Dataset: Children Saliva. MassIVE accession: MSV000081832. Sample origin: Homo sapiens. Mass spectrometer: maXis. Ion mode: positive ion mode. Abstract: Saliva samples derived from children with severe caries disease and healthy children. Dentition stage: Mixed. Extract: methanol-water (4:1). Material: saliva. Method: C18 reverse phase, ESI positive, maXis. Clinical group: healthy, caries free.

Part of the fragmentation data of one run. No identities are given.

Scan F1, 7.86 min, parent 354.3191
{"mz_values": [111.1229, 135.1144, 169.0287, 275.2410, 313.2880, 331.3065, 332.3086, 333.2930, 337.3068, 354.3188], "intensity_values": [314, 256, 259, 234, 278, 999, 539, 302, 228, 845]}

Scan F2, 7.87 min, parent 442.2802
{"mz_values": [95.0848, 99.1257, 104.0591, 151.0215, 167.0167, 191.1111, 245.1367, 318.6990, 423.2747, 442.2760], "intensity_values": [98, 64, 57, 151, 198, 60, 55, 54, 55, 999]}

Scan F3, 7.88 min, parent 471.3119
{"mz_values": [125.1286, 139.0059, 230.0129, 258.2231, 283.2694, 417.2291, 428.3119, 469.2927, 469.3188, 471.3163], "intensity_values": [78, 92, 110, 78, 164, 192, 97, 137, 89, 999]}

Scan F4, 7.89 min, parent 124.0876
{"mz_values": [123.0871, 123.1172, 124.0325, 124.0874], "intensity_values": [125, 61, 14, 999]}

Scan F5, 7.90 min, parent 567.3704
{"mz_values": [139.1057, 277.1777, 278.1808, 279.1920, 309.3220, 327.1595, 328.1657, 329.1787, 525.3100, 567.3653], "intensity_values": [73, 722, 127, 260, 80, 590, 165, 219, 63, 999]}

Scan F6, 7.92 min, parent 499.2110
{"mz_values": [187.0207, 227.0422, 260.0178, 288.0151, 304.0111, 305.0122, 306.0170, 313.0089, 331.0242, 472.1974], "intensity_values": [146, 72, 51, 153, 999, 166, 85, 76, 158, 113]}

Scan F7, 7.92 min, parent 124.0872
{"mz_values": [108.0450, 124.0879], "intensity_values": [115, 999]}

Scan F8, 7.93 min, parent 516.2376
{"mz_values": [187.0191, 195.1360, 227.0412, 260.0179, 288.0104, 304.0100, 331.0233, 472.1888, 499.2081, 500.2138], "intensity_values": [172, 215, 176, 144, 328, 999, 502, 182, 753, 215]}

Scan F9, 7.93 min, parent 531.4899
{"mz_values": [123.1174, 330.1723, 392.3463, 440.3879, 458.3944, 459.4024, 502.2419, 529.3447, 529.4074, 531.4860], "intensity_values": [110, 84, 83, 191, 500, 106, 91, 136, 297, 999]}

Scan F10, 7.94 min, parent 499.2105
{"mz_values": [187.0213, 227.0389, 288.0160, 304.0108, 305.0149, 306.0057, 313.0098, 331.0163, 472.2019, 499.2062], "intensity_values": [67, 105, 178, 999, 195, 107, 77, 135, 183, 65]}

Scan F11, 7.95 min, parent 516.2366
{"mz_values": [195.1407, 290.0110, 304.0105, 304.0426, 305.0125, 331.0228, 347.1521, 499.2105, 500.2072, 514.3666], "intensity_values": [999, 209, 670, 176, 251, 318, 380, 275, 158, 166]}

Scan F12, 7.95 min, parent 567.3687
{"mz_values": [97.1018, 120.9957, 141.0351, 277.1756, 311.3118, 327.1581, 327.2066, 328.1635, 380.2173, 567.3691], "intensity_values": [84, 95, 82, 738, 76, 507, 71, 67, 104, 999]}

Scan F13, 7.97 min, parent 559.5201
{"mz_values": [177.0890, 193.0099, 379.2176, 420.3869, 421.3827, 422.3972, 486.4285, 487.4306, 488.4525, 559.5189], "intensity_values": [59, 56, 61, 97, 58, 43, 209, 49, 110, 999]}

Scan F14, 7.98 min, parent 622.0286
{"mz_values": [164.9546, 285.9557, 331.9598, 358.1761, 373.2704, 379.2183, 540.0068, 618.4908, 620.0898, 622.0322], "intensity_values": [77, 84, 105, 77, 77, 92, 79, 78, 139, 999]}

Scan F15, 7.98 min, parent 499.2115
{"mz_values": [152.9508, 163.0749, 172.0097, 213.1878, 214.1184, 304.0113, 421.3241, 477.2800, 481.3784, 497.3486], "intensity_values": [296, 384, 380, 467, 277, 999, 323, 292, 403, 494]}

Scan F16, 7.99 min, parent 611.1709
{"mz_values": [223.0645, 266.9992, 281.0495, 285.0134, 355.0708, 356.0692, 357.0655, 371.1013, 372.0955, 445.1218], "intensity_values": [452, 524, 203, 251, 985, 278, 224, 999, 381, 150]}

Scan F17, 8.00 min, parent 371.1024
{"mz_values": [135.1140, 147.0627, 235.2042, 266.9989, 268.9968, 355.0719, 355.2914, 356.0793, 369.3073, 369.4245], "intensity_values": [111, 103, 103, 638, 109, 999, 107, 104, 128, 312]}

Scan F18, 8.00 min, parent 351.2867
{"mz_values": [85.0716, 139.0750, 139.1500, 162.8958, 237.2201, 278.1689, 335.3149, 349.2705, 349.3179, 351.2880], "intensity_values": [158, 151, 132, 105, 138, 82, 80, 243, 93, 999]}

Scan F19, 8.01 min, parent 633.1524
{"mz_values": [223.0634, 287.0180, 299.0862, 357.0647, 371.1005, 372.1073, 373.1068, 374.1009, 375.1014, 633.1516], "intensity_values": [48, 19, 28, 35, 35, 25, 46, 43, 25, 999]}

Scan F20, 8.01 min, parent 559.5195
{"mz_values": [123.1166, 403.2032, 420.3835, 422.4025, 486.4291, 487.4312, 488.4446, 489.4535, 515.3381, 559.5191], "intensity_values": [32, 21, 73, 45, 258, 109, 54, 21, 38, 999]}

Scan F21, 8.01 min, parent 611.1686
{"mz_values": [223.0631, 267.0003, 281.0497, 285.0097, 299.0571, 355.0677, 356.0675, 371.1004, 372.0999, 445.1249], "intensity_values": [330, 402, 380, 363, 205, 663, 393, 999, 473, 226]}

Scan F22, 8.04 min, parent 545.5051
{"mz_values": [105.0012, 123.1151, 239.1981, 363.2225, 408.3780, 472.4131, 474.4358, 475.4259, 529.3923, 545.5020], "intensity_values": [142, 237, 83, 287, 124, 378, 236, 100, 119, 999]}

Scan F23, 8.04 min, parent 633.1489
{"mz_values": [116.0834, 118.0854, 193.1995, 265.1121, 375.2249, 493.3378, 557.2726, 571.3760, 572.3485, 633.1493], "intensity_values": [442, 437, 402, 477, 412, 397, 417, 422, 377, 999]}

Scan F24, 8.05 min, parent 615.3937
{"mz_values": [101.0720, 357.0752, 403.2219, 404.0245, 513.2313, 537.3361, 573.2149, 574.2116, 589.2783, 615.3997], "intensity_values": [999, 180, 203, 195, 265, 262, 193, 176, 199, 263]}

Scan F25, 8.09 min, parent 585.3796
{"mz_values": [239.0532, 243.1367, 277.1811, 312.1721, 416.1710, 551.4163, 582.4008, 583.3652, 583.4478, 585.3785], "intensity_values": [24, 28, 26, 56, 31, 27, 26, 644, 34, 999]}

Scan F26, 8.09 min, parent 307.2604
{"mz_values": [120.9942, 123.0840, 250.2214, 254.8624], "intensity_values": [999, 801, 539, 397]}

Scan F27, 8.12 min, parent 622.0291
{"mz_values": [373.9631, 393.9760, 411.2067, 455.9898, 496.3501, 540.0040, 619.4589, 619.5377, 620.4645, 622.0292], "intensity_values": [79, 95, 68, 66, 63, 103, 165, 68, 69, 999]}

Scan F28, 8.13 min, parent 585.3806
{"mz_values": [219.1776, 242.9096, 307.2064, 329.1685, 401.1953, 401.2053, 485.4157, 491.3981, 583.3620, 585.3785], "intensity_values": [21, 13, 13, 12, 17, 19, 14, 13, 162, 999]}

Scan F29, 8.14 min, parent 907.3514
{"mz_values": [194.9933, 428.7231, 471.3343, 489.3006, 503.2674, 537.2488, 541.4030, 585.3806, 887.3904, 907.3527], "intensity_values": [40, 35, 43, 32, 40, 33, 36, 56, 46, 999]}

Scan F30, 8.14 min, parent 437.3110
{"mz_values": [209.1490, 221.1147, 281.2074, 312.1756, 313.1833, 371.2635, 389.3383, 395.2885, 435.2890, 437.3160], "intensity_values": [109, 116, 124, 167, 158, 132, 125, 108, 185, 999]}

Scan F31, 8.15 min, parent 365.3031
{"mz_values": [89.0580, 111.1482, 125.1252, 129.1006, 149.0149, 163.1446, 234.2312, 307.1714, 363.2856, 365.3028], "intensity_values": [79, 110, 109, 98, 78, 150, 88, 119, 134, 999]}

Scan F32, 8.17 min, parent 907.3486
{"mz_values": [192.1279, 398.2273, 424.3165, 429.2893, 439.3172, 599.1392, 817.0117, 866.4934, 905.5867, 907.3385], "intensity_values": [193, 201, 265, 248, 248, 193, 304, 220, 229, 999]}

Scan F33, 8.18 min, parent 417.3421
{"mz_values": [99.1209, 149.1338, 179.1445, 184.0755, 193.1690, 231.1407, 247.1365, 399.3118, 415.3185, 415.3510], "intensity_values": [640, 518, 492, 497, 528, 893, 513, 481, 999, 507]}

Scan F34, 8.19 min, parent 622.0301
{"mz_values": [186.9659, 232.9265, 284.8076, 339.2787, 379.2071, 453.1719, 456.0062, 558.0164, 619.4622, 622.0305], "intensity_values": [138, 132, 124, 120, 124, 127, 140, 184, 304, 999]}

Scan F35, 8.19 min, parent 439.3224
{"mz_values": [113.0037, 185.1502, 280.1768, 397.3132, 419.2917, 419.3931, 420.2661, 420.3972, 437.3239, 439.3258], "intensity_values": [169, 153, 156, 133, 176, 180, 183, 133, 169, 999]}

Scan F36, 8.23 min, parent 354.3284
{"mz_values": [113.0767, 136.1196, 185.0866, 250.0960, 312.3234, 313.2867, 323.6551, 331.3028, 332.3083, 354.3310], "intensity_values": [84, 72, 66, 64, 138, 83, 66, 392, 111, 999]}

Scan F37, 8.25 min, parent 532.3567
{"mz_values": [249.0666, 305.1313, 345.1664, 361.1929, 417.2571, 418.2614, 457.2903, 473.3178, 474.3183, 513.3508], "intensity_values": [190, 363, 113, 709, 416, 93, 125, 999, 219, 132]}

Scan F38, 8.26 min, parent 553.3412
{"mz_values": [115.0725, 209.1165, 461.2458, 475.4276, 495.3693, 515.3362, 530.8071, 543.9665, 550.6226, 551.3406], "intensity_values": [438, 625, 406, 476, 507, 406, 401, 449, 571, 999]}

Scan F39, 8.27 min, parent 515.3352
{"mz_values": [195.1020, 195.1365, 330.1761, 361.1928, 403.2454, 459.3039, 495.3773, 499.2368, 513.3338, 515.3360], "intensity_values": [25, 25, 25, 33, 23, 36, 38, 25, 29, 999]}

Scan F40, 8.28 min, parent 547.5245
{"mz_values": [95.0799, 123.1159, 181.0842, 446.4279, 472.4154, 473.4195, 474.4279, 475.4168, 545.5060, 547.5200], "intensity_values": [107, 139, 98, 166, 293, 115, 214, 139, 647, 999]}

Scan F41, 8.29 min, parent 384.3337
{"mz_values": [140.1196, 183.1166, 201.1408, 207.1079, 279.1155, 319.1299, 341.2860, 366.3052, 382.3711, 384.3332], "intensity_values": [264, 313, 231, 267, 249, 285, 219, 225, 240, 999]}

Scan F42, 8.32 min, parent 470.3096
{"mz_values": [103.0523, 148.1192, 151.0213, 167.0146, 185.0266, 186.0338, 219.2184, 450.3001, 468.4026, 470.3090], "intensity_values": [34, 34, 35, 41, 41, 35, 41, 57, 575, 999]}

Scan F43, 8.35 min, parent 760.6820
{"mz_values": [195.1366, 196.1444, 255.1609, 256.1643, 303.3061, 338.3413, 339.3437, 423.3469, 424.3519, 760.6849], "intensity_values": [551, 74, 466, 127, 34, 600, 160, 999, 251, 85]}

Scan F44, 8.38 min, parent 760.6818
{"mz_values": [97.0674, 125.1384, 255.1584, 298.2773, 338.3408, 339.2249, 339.3422, 423.3467, 491.2812, 622.4822], "intensity_values": [415, 511, 466, 345, 999, 367, 353, 900, 330, 305]}

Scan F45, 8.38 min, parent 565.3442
{"mz_values": [125.1328, 126.0771, 281.3083, 282.2808, 283.2863, 299.3031, 310.3147, 311.3083, 562.3478, 565.3429], "intensity_values": [215, 213, 202, 389, 256, 372, 541, 370, 228, 999]}

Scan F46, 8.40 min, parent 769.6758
{"mz_values": [133.0873, 179.0039, 182.9785, 194.9951, 197.0139, 210.9882, 213.0057, 285.0835, 711.2914, 769.6658], "intensity_values": [108, 291, 121, 150, 115, 159, 123, 84, 105, 999]}

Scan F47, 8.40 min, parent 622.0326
{"mz_values": [233.1639, 265.9220, 337.3420, 356.0694, 367.1043, 453.3443, 515.3553, 607.4364, 620.4602, 622.0306], "intensity_values": [58, 56, 56, 54, 57, 60, 82, 68, 54, 999]}

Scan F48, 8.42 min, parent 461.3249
{"mz_values": [95.0870, 141.0956, 233.1547, 265.0122, 293.1309, 297.0858, 311.2690, 317.2539, 371.1113, 461.3209], "intensity_values": [51, 25, 24, 23, 54, 29, 22, 29, 23, 999]}

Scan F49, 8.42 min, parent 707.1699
{"mz_values": [266.9997, 299.0565, 341.0226, 355.0716, 371.0978, 372.1100, 373.1042, 431.0814, 447.1165, 707.1687], "intensity_values": [55, 48, 40, 60, 93, 64, 63, 51, 56, 999]}

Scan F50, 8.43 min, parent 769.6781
{"mz_values": [179.0003, 195.0043, 229.0023, 264.1164, 313.2025, 544.3723, 579.2648, 604.5161, 762.3311, 769.6756], "intensity_values": [138, 97, 78, 59, 57, 65, 57, 58, 64, 999]}

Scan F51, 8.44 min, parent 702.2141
{"mz_values": [223.0639, 281.0505, 297.0840, 299.0639, 341.0211, 355.0717, 371.1003, 372.1075, 429.0863, 445.1201], "intensity_values": [446, 351, 366, 428, 356, 767, 999, 389, 491, 837]}

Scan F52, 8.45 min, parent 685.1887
{"mz_values": [223.0616, 225.0619, 341.0187, 355.0651, 357.0687, 359.0277, 371.0952, 372.1021, 429.0891, 445.1182], "intensity_values": [647, 486, 550, 567, 398, 779, 797, 931, 999, 422]}

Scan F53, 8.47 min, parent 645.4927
{"mz_values": [136.0562, 165.0491, 290.2136, 442.4451, 557.5099, 597.4080, 601.4835, 627.6167, 627.8904, 645.4902], "intensity_values": [121, 96, 117, 109, 97, 120, 121, 97, 102, 999]}

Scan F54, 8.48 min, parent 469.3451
{"mz_values": [227.0817, 245.0927, 277.2079, 283.1432, 301.1557, 302.1587, 303.1870, 433.4416, 467.3377, 469.3471], "intensity_values": [48, 289, 34, 93, 999, 185, 34, 36, 64, 765]}

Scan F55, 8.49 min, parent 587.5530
{"mz_values": [163.1459, 177.0884, 179.0540, 403.3836, 448.4120, 514.4602, 515.4703, 516.4728, 585.3859, 587.5499], "intensity_values": [48, 83, 51, 55, 116, 100, 62, 58, 73, 999]}

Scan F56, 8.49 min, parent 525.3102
{"mz_values": [182.1214, 220.1203, 239.1098, 253.1515, 320.1842, 410.2891, 455.8738, 508.4700, 523.3896, 525.3090], "intensity_values": [111, 97, 88, 156, 90, 111, 103, 104, 127, 999]}

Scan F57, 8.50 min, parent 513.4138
{"mz_values": [80.9496, 136.0768, 329.1694, 406.3455, 457.3334, 458.2816, 469.3487, 471.3745, 511.3577, 513.4196], "intensity_values": [89, 97, 96, 85, 81, 94, 117, 117, 231, 999]}

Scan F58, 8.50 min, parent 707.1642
{"mz_values": [123.1055, 167.0600, 266.1643, 275.9311, 283.0633, 284.2204, 368.0524, 447.1541, 675.8503, 707.1624], "intensity_values": [246, 384, 243, 296, 292, 237, 260, 289, 299, 999]}

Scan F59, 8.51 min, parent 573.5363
{"mz_values": [123.1154, 236.1660, 434.3969, 457.2812, 500.4487, 501.4384, 502.4609, 503.4616, 571.5332, 573.5340], "intensity_values": [165, 34, 49, 36, 72, 113, 86, 43, 84, 999]}

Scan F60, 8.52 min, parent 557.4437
{"mz_values": [97.0753, 123.1147, 195.1465, 237.1499, 387.2852, 388.3195, 486.4203, 513.3492, 525.4106, 555.4156], "intensity_values": [570, 602, 583, 570, 621, 705, 576, 660, 999, 653]}

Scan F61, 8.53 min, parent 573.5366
{"mz_values": [123.1155, 289.0971, 436.4021, 484.4495, 500.4456, 501.4463, 502.4636, 503.4604, 513.3424, 573.5336], "intensity_values": [185, 58, 61, 69, 300, 168, 152, 71, 156, 999]}

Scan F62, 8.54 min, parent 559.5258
{"mz_values": [120.9962, 151.0505, 291.2313, 341.3069, 430.9796, 457.2943, 486.4352, 525.4230, 557.4429, 559.5225], "intensity_values": [229, 168, 168, 186, 166, 220, 385, 191, 265, 999]}

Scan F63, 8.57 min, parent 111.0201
{"mz_values": [83.0494], "intensity_values": [999]}

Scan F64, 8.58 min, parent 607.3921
{"mz_values": [97.1040, 167.1912, 345.1651, 439.2005, 450.3571, 495.2678, 496.2653, 551.3253, 552.3368, 607.3830], "intensity_values": [183, 187, 309, 374, 159, 799, 400, 283, 168, 999]}

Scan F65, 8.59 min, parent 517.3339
{"mz_values": [109.0992, 175.1182, 199.1443, 223.0723, 239.1213, 299.0627, 481.4694, 514.4323, 515.4108, 517.3333], "intensity_values": [30, 39, 30, 27, 29, 32, 32, 42, 100, 999]}

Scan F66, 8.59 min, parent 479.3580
{"mz_values": [165.0759, 183.0864, 221.1369, 222.1382, 239.1502, 293.1539, 441.3517, 477.3834, 477.4343, 479.3519], "intensity_values": [83, 98, 303, 77, 160, 133, 76, 108, 63, 999]}

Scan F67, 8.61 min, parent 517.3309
{"mz_values": [96.0862, 109.1039, 123.1192, 145.0670, 260.1067, 459.3529, 469.3615, 515.3622, 515.4141, 517.3319], "intensity_values": [215, 122, 124, 112, 157, 111, 111, 326, 285, 999]}

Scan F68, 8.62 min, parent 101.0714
{"mz_values": [101.0701], "intensity_values": [999]}

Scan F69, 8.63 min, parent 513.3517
{"mz_values": [207.2118, 289.1001, 345.1623, 401.2215, 402.2216, 403.2341, 457.2880, 511.3458, 511.4083, 513.3442], "intensity_values": [232, 999, 464, 729, 259, 235, 732, 391, 256, 707]}

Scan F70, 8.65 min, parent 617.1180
{"mz_values": [101.0697, 109.0993, 124.0860, 125.1334, 268.9995, 297.0824, 299.0719, 486.4396, 561.3734, 617.1223], "intensity_values": [45, 43, 70, 38, 47, 45, 53, 39, 44, 999]}

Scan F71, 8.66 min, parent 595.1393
{"mz_values": [207.0327, 223.0590, 281.0488, 285.0069, 297.0817, 298.0829, 299.0632, 300.0625, 355.0688, 356.0711], "intensity_values": [328, 353, 370, 304, 829, 283, 996, 423, 999, 734]}

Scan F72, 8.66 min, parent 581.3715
{"mz_values": [124.0820, 457.2474, 497.2721, 539.3287, 540.3353, 563.0593, 579.1062, 579.4382, 579.4765, 581.3743], "intensity_values": [178, 184, 170, 310, 201, 143, 176, 157, 145, 999]}

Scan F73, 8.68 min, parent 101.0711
{"mz_values": [101.0724, 101.0982, 101.1373], "intensity_values": [999, 97, 33]}

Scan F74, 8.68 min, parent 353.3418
{"mz_values": [85.0997, 127.0331, 141.1594, 155.1456, 171.1003, 179.1020, 225.0991, 242.2096, 309.2207, 351.3403], "intensity_values": [564, 469, 625, 585, 530, 455, 523, 455, 449, 999]}

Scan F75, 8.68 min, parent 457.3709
{"mz_values": [83.0773, 85.1010, 102.9856, 105.0034, 111.1144, 112.1190, 121.9956, 155.0965, 455.3165, 457.3713], "intensity_values": [292, 349, 347, 447, 381, 237, 258, 322, 301, 999]}

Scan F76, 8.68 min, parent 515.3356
{"mz_values": [97.1011, 251.0426, 307.1093, 341.3043, 363.1678, 475.2980, 497.4026, 513.3701, 513.4246, 515.3307], "intensity_values": [120, 175, 153, 240, 139, 126, 113, 137, 167, 999]}

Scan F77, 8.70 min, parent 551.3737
{"mz_values": [80.9423, 237.1505, 289.1813, 294.2820, 311.1566, 503.3233, 535.4351, 549.3812, 549.4648, 551.3797], "intensity_values": [204, 218, 199, 202, 313, 216, 399, 269, 253, 999]}

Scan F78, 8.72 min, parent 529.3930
{"mz_values": [85.1002, 97.1033, 105.0007, 123.0401, 167.1785, 271.1822, 291.1963, 363.2443, 492.4571, 529.3912], "intensity_values": [276, 281, 381, 279, 312, 314, 386, 312, 281, 999]}

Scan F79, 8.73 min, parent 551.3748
{"mz_values": [121.1028, 176.0838, 257.2086, 295.2815, 296.2614, 468.9890, 549.3221, 549.3618, 549.4350, 551.3705], "intensity_values": [153, 128, 160, 114, 133, 131, 119, 149, 158, 999]}

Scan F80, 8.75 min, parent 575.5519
{"mz_values": [123.1152, 124.1222, 186.1345, 247.2127, 436.4134, 502.4623, 557.4532, 573.4880, 573.5352, 575.5500], "intensity_values": [83, 50, 38, 41, 57, 257, 44, 52, 154, 999]}

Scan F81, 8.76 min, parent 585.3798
{"mz_values": [151.0967, 191.1882, 223.0956, 302.7168, 329.1662, 363.1763, 418.1610, 527.3605, 583.1443, 585.3835], "intensity_values": [232, 197, 255, 241, 199, 278, 243, 464, 278, 999]}

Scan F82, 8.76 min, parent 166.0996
{"mz_values": [108.0545], "intensity_values": [999]}

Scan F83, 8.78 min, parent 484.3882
{"mz_values": [101.0590, 127.1091, 177.1641, 202.0348, 439.3401, 442.3796, 467.3987, 481.4312, 482.3801, 484.3931], "intensity_values": [521, 371, 362, 654, 561, 500, 579, 699, 513, 999]}

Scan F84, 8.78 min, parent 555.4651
{"mz_values": [257.2139, 355.2774, 441.2108, 497.2766, 498.2875, 511.3472, 537.4491, 538.3067, 538.4514, 553.3803], "intensity_values": [311, 115, 107, 999, 528, 86, 367, 95, 104, 102]}

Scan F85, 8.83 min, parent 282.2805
{"mz_values": [93.0365, 135.0856, 180.1128, 186.0748, 205.1905, 223.2450, 240.2677, 241.1011, 280.2078, 282.2765], "intensity_values": [236, 164, 310, 283, 346, 268, 471, 149, 283, 999]}

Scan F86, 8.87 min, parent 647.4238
{"mz_values": [289.2841, 349.2544, 367.1086, 423.1637, 479.2380, 535.2972, 585.3939, 591.3715, 645.3756, 647.4202], "intensity_values": [78, 76, 128, 74, 70, 127, 74, 97, 74, 999]}

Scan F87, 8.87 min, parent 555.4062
{"mz_values": [99.0516, 139.0724, 254.9821, 300.2549, 356.3106, 503.3282, 521.4563, 553.3693, 553.3956, 555.4041], "intensity_values": [96, 100, 98, 106, 84, 148, 151, 118, 91, 999]}

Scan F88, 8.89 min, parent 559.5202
{"mz_values": [141.1263, 152.1441, 171.1344, 174.0059, 353.1720, 371.1353, 435.4025, 493.4539, 522.4675, 559.5230], "intensity_values": [110, 134, 103, 93, 95, 110, 111, 87, 136, 999]}

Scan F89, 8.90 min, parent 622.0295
{"mz_values": [311.9488, 335.2144, 373.9588, 401.1945, 497.2808, 511.2505, 539.9973, 567.3384, 619.5818, 622.0267], "intensity_values": [135, 188, 99, 98, 151, 164, 105, 104, 133, 999]}

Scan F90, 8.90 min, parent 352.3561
{"mz_values": [112.0488, 142.0696, 171.0601, 171.1135, 183.1353, 203.1906, 206.1971, 232.9392, 250.2137, 352.3533], "intensity_values": [93, 80, 97, 81, 79, 68, 73, 68, 102, 999]}

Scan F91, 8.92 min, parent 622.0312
{"mz_values": [203.1822, 223.0628, 239.1304, 269.9371, 309.2721, 335.2180, 385.2089, 413.9788, 469.3357, 622.0305], "intensity_values": [69, 75, 73, 90, 71, 279, 274, 93, 71, 999]}

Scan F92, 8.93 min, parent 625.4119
{"mz_values": [297.0913, 335.2175, 336.2214, 385.2039, 497.2821, 581.4897, 622.0303, 623.0355, 623.3878, 625.4069], "intensity_values": [41, 224, 42, 115, 40, 37, 162, 54, 90, 999]}

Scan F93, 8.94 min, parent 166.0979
{"mz_values": [80.9462, 166.0980], "intensity_values": [312, 999]}

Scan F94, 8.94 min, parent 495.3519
{"mz_values": [97.1046, 137.1348, 179.0311, 227.2024, 246.1189, 289.1904, 309.1547, 313.2585, 493.4687, 495.3550], "intensity_values": [728, 277, 271, 325, 304, 352, 409, 262, 355, 999]}

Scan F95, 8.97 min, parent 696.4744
{"mz_values": [409.2027, 511.2537, 512.2758, 513.2697, 567.3161, 623.3932, 661.4336, 679.4520, 680.4534, 681.4550], "intensity_values": [81, 152, 82, 75, 147, 347, 80, 999, 321, 135]}

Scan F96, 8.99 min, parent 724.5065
{"mz_values": [439.1983, 495.2629, 511.2632, 567.3344, 605.3682, 623.3828, 661.4410, 679.4499, 680.4497, 724.5063], "intensity_values": [394, 272, 632, 277, 320, 466, 386, 987, 598, 999]}

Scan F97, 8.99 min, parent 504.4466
{"mz_values": [99.1161, 237.1143, 252.1996, 273.1907, 291.1976, 347.3246, 459.3859, 460.3975, 461.3820, 465.3754], "intensity_values": [40, 45, 60, 123, 67, 51, 999, 219, 69, 57]}

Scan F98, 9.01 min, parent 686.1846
{"mz_values": [223.0640, 266.9978, 281.0511, 297.0825, 299.0620, 355.0697, 357.0660, 371.0993, 372.1006, 686.1820], "intensity_values": [333, 241, 400, 300, 352, 880, 252, 807, 251, 999]}

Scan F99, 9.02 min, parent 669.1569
{"mz_values": [223.0630, 281.0473, 285.0151, 299.0623, 355.0681, 356.0719, 357.0696, 371.1009, 373.0894, 429.0842], "intensity_values": [158, 256, 153, 306, 999, 282, 171, 792, 210, 148]}

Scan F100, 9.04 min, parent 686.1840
{"mz_values": [207.0348, 223.0657, 225.0387, 281.0547, 299.0637, 355.0689, 356.0718, 371.1015, 429.0917, 686.1819], "intensity_values": [186, 385, 262, 208, 200, 999, 264, 629, 170, 662]}
